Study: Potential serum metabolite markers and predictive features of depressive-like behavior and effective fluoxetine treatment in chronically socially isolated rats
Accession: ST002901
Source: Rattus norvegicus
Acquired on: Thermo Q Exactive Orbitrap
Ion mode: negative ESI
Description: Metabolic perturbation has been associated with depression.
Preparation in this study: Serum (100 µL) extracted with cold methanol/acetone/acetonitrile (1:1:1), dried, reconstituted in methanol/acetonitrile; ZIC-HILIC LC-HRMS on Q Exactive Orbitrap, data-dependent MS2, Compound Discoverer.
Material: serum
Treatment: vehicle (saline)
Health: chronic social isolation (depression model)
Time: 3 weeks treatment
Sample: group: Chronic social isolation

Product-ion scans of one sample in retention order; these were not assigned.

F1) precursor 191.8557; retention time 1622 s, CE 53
61.988:100 163.874:82 145.863:69 90.155:63 114.656:56

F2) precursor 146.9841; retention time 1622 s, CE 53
61.988:100 102.920:4 73.984:3 70.085:3

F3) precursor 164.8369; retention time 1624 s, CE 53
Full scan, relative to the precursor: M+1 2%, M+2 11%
164.837:100 116.447:14 99.337:12 64.179:12

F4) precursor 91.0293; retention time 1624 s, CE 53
91.030:100 65.998:38 77.200:38 51.212:34

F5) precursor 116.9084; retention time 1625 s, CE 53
99.927:100 109.972:34 66.942:34

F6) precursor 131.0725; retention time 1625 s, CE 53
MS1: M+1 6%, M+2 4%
131.072:100 102.538:78 106.364:78 122.687:74 91.977:72 127.047:67 75.172:64 50.635:62 56.225:58

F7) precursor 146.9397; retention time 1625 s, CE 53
61.988:100 89.024:4 78.945:4 65.024:3 79.873:3

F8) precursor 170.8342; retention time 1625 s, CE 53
138.155:100 91.977:100 146.050:96 55.988:94 69.942:87 64.996:83 59.049:81

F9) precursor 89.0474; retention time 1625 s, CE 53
71.014:100 87.009:80 72.993:17

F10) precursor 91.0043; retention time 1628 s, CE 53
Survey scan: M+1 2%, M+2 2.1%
62.136:100 61.372:98

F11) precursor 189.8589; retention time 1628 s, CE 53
61.988:100 143.866:97 161.877:65 61.004:6 50.997:6

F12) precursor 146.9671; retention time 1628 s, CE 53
61.988:100 89.025:6 120.612:4 116.547:4 76.286:4 64.159:4 56.034:3

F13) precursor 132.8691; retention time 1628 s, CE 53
132.869:100 91.976:27 119.449:20 94.356:19 101.298:18 91.226:17 90.038:16 71.425:14 56.465:14

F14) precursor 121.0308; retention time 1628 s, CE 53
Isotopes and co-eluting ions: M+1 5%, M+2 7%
121.031:100 75.591:36 87.693:34 72.955:33 53.937:29

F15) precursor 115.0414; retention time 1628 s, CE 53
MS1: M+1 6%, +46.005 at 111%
56.674:100 51.221:98 91.973:80 57.953:75 52.835:64

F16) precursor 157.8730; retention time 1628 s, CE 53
57.976:100 126.039:26 157.873:24 51.975:20

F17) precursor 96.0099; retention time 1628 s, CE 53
50.003:100 68.014:81 93.025:70 93.365:63 66.196:59 59.096:57

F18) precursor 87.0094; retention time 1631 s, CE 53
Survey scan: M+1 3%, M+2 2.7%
87.009:100 83.740:31

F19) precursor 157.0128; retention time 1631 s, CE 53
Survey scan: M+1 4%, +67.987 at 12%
89.025:100 91.975:25 124.778:25 88.699:24 86.496:23 130.178:23 63.892:20

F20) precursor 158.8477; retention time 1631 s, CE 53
158.848:100 124.184:62 154.697:54 62.082:53 67.417:53 69.046:50 69.827:48 56.312:44

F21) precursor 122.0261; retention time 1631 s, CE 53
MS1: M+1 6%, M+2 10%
61.988:100 118.442:63 86.633:61 109.998:58 94.031:56

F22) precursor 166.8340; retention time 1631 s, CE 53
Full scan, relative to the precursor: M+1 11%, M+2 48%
166.834:100 93.098:83 113.564:76 161.068:75 85.238:73 67.789:65

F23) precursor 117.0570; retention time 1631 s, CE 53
99.927:100 91.975:40 86.020:27

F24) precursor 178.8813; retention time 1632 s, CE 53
57.975:100 119.314:22 50.614:18 63.097:17 50.642:16

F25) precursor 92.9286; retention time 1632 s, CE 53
65.015:100 78.458:94 57.560:89 52.728:86

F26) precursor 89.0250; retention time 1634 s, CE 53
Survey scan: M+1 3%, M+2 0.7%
89.025:100 71.014:3 87.009:2

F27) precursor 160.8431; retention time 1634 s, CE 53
160.843:100 142.931:5 74.377:5 101.631:4 64.895:4 63.646:3

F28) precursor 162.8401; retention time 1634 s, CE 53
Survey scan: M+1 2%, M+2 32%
162.840:100 118.662:4 82.249:4 60.635:3 66.660:3 134.571:3 145.933:3

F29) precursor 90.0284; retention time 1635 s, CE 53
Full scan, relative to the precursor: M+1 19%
90.028:100 75.434:11 86.654:9 59.285:9 57.981:9 54.421:9

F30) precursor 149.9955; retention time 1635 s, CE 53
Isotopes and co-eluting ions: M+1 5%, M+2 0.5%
149.996:100 106.006:97 92.480:75 128.964:73
